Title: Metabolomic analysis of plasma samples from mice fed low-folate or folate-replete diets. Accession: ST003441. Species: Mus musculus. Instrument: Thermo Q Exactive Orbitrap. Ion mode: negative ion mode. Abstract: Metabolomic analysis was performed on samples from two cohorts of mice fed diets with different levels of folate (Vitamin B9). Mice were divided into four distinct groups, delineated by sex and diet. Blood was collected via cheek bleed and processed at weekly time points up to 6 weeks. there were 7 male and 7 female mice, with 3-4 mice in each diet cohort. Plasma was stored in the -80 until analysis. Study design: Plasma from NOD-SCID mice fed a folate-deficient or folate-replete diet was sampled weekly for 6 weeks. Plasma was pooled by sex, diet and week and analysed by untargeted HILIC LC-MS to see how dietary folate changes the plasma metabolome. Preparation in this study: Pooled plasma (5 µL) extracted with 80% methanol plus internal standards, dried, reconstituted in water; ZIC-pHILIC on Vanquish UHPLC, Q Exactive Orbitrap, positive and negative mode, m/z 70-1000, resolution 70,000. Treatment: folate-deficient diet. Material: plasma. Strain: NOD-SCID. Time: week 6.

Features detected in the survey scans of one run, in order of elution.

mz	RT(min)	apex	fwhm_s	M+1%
143.108	18.19	3.4e5	42	-
392.882	18.19	3.0e5	13	-
490.859	18.19	1.8e5	15	-
296.941	18.19	1.7e5	12	-
286.917	18.19	1.7e5	11	-
710.778	18.19	1.4e5	11	-
914.722	18.19	1.4e5	12	-
624.809	18.19	1.2e5	9	-
693.767	18.19	8.4e4	10	-
784.084	18.19	7.7e4	7	-
889.723	18.19	7.4e4	6	90
799.731	18.19	7.0e4	9	-
922.707	18.19	6.0e4	8	-
616.822	18.19	5.9e4	11	-
518.842	18.19	5.9e4	13	-
819.404	18.19	5.4e4	7	-
775.771	18.19	4.7e4	13	-
786.766	18.19	3.8e4	6	-
424.888	18.21	3.4e5	14	-
359.896	18.21	2.7e5	13	-
339.900	18.21	2.5e5	12	-
596.824	18.21	2.2e5	11	-
808.757	18.21	1.9e5	13	14
211.958	18.21	1.6e5	15	-
530.851	18.21	1.3e5	15	-
551.828	18.21	1.3e5	12	-
702.792	18.21	1.1e5	9	-
317.922	18.21	8.0e4	19	-
669.804	18.21	7.2e4	8	-
779.734	18.21	6.6e4	9	-
755.774	18.21	6.2e4	7	-
383.894	18.21	6.2e4	17	-
673.770	18.21	5.7e4	11	-
828.752	18.21	5.1e4	10	-
814.081	18.21	4.9e4	6	-
881.737	18.21	4.1e4	8	-
134.986	18.21	3.8e4	15	-
351.909	18.23	1.2e5	8	-
375.870	18.23	7.8e4	12	-
649.808	18.23	6.7e4	9	-
543.841	18.23	6.3e4	10	-
722.787	18.23	5.8e4	10	-
445.864	18.23	5.7e4	14	-
861.740	18.23	4.7e4	6	-
942.706	18.23	4.2e4	5	-
408.856	18.25	1.4e5	13	20
145.986	18.25	1.3e5	13	-
792.783	18.25	9.4e4	7	-
331.913	18.25	6.5e4	11	-
898.749	18.25	6.2e4	8	-
474.886	18.25	6.1e4	11	-
746.748	18.25	6.0e4	9	-
640.782	18.25	5.6e4	12	-
186.979	18.25	4.3e4	10	-
301.949	18.25	4.0e4	13	-
456.835	18.27	2.2e5	18	-
125.005	18.27	2.1e5	17	-
368.921	18.27	1.5e5	11	-
106.994	18.27	1.4e5	15	-
355.874	18.27	1.0e5	10	-
408.914	18.27	9.1e4	11	-
562.801	18.27	8.5e4	17	-
840.706	18.27	8.4e4	12	-
580.851	18.27	6.4e4	12	-
567.803	18.27	6.0e4	13	-
563.839	18.27	5.2e4	10	-
946.670	18.27	5.1e4	12	-
510.855	18.27	5.0e4	7	-
620.787	18.27	4.9e4	11	-
514.878	18.27	4.7e4	11	-
288.896	18.27	4.5e4	12	-
277.930	18.27	4.4e4	18	-
461.838	18.27	4.4e4	20	-
81.015	18.27	4.2e4	18	-
564.877	18.27	4.0e4	6	-
172.966	18.27	3.9e4	15	-
416.843	18.29	3.8e5	17	-
196.985	18.29	2.5e5	13	-
302.949	18.29	1.6e5	12	-
262.957	18.29	1.4e5	12	-
522.807	18.29	1.4e5	19	-
628.774	18.29	1.3e5	12	-
236.977	18.29	7.8e4	12	-
195.984	18.29	4.2e4	14	-
286.975	18.29	3.9e4	8	-
343.923	18.29	3.8e4	8	-
734.739	18.31	8.2e4	11	-
587.799	18.31	5.3e4	13	-
856.680	18.31	4.4e4	12	-
131.013	18.33	2.3e5	14	-
363.861	18.33	4.5e4	8	-
469.825	18.33	4.4e4	18	51
575.790	18.33	4.0e4	12	-
681.757	18.33	3.8e4	12	-
182.932	18.35	4.1e5	17	-
644.748	18.35	7.6e4	18	26
750.715	18.35	6.2e4	12	-
130.012	18.35	3.8e4	13	-
432.817	18.37	2.6e5	28	9
246.904	18.37	1.0e5	22	-
538.781	18.37	1.0e5	25	-
227.932	18.37	8.1e4	13	-
424.830	18.37	6.4e4	8	-
312.876	18.37	6.4e4	20	-
164.959	18.37	5.8e4	12	-
578.775	18.37	5.8e4	23	-
230.931	18.37	5.6e4	14	-
180.933	18.37	5.4e4	18	-
872.653	18.37	4.1e4	11	-
293.904	18.37	4.0e4	20	-
477.812	18.37	4.0e4	16	-
326.852	18.39	4.5e5	27	-
123.902	18.39	2.9e5	29	-
200.942	18.39	2.9e5	17	-
366.845	18.39	2.8e5	33	-
472.810	18.39	1.6e5	28	-
140.940	18.39	1.0e5	17	-
766.689	18.39	5.0e4	14	-
485.799	18.39	4.3e4	14	-
161.960	18.39	4.0e4	17	-
125.900	18.41	1.1e5	72	-
328.850	18.41	7.4e4	28	-
352.869	18.41	4.1e4	31	-
89.025	18.43	4.1e5	7	-
74.968	18.43	9.1e4	17	-
368.843	18.43	5.1e4	29	-
594.749	18.43	5.0e4	20	-
450.789	18.43	4.6e4	22	-
200.904	18.43	3.9e4	13	-
139.976	18.45	3.3e5	18	-
154.916	18.45	3.1e5	14	-
276.854	18.45	2.9e5	17	-
198.906	18.45	2.7e5	14	-
342.826	18.45	2.5e5	22	-
222.924	18.45	2.1e5	16	-
488.783	18.45	1.2e5	24	-
238.860	18.45	1.1e5	12	-
216.916	18.45	8.5e4	13	-
278.852	18.45	6.1e4	19	-
660.722	18.45	5.3e4	22	-
434.815	18.45	4.9e4	23	-
384.817	18.45	4.9e4	24	-
156.914	18.45	4.8e4	14	-
466.763	18.45	4.8e4	16	-
382.819	18.47	1.9e5	24	-
358.800	18.47	1.3e5	14	-
570.730	18.47	6.6e4	17	-
344.824	18.47	6.2e4	20	-
480.739	18.47	6.1e4	13	-
97.984	18.47	5.6e4	19	-
172.926	18.47	5.5e4	13	-
448.791	18.49	1.7e5	25	-
554.757	18.49	8.1e4	23	-
292.828	18.49	7.8e4	12	-
320.844	18.49	4.6e4	14	-
464.765	18.51	1.3e5	18	-
414.767	18.51	4.3e4	14	-
400.791	18.51	4.1e4	14	-
154.063	18.51	4.1e4	40	-
398.793	18.53	1.2e5	19	-
504.757	18.53	7.3e4	22	-
520.731	18.53	4.0e4	17	-
676.698	18.53	3.9e4	18	-
493.786	18.53	3.9e4	17	-
782.663	18.55	3.8e4	19	-
94.993	18.63	2.2e5	38	-
143.108	18.69	3.0e5	14	-
154.948	18.73	4.0e5	16	-
156.909	19.03	1.3e5	40	-
158.909	19.03	4.1e4	42	-
123.902	19.19	1.8e5	25	-
143.108	19.21	2.7e5	24	-
114.936	19.23	4.1e4	22	-
94.993	19.33	2.8e5	12	-
114.936	19.41	3.9e4	8	-
123.902	19.47	1.6e5	12	-
94.993	19.51	3.0e5	8	-
143.108	19.55	2.8e5	21	-
123.902	19.67	1.6e5	5	-
114.936	19.73	4.1e4	8	-
123.902	19.75	1.8e5	14	-
94.993	19.81	3.2e5	16	-
143.108	19.81	2.8e5	20	-
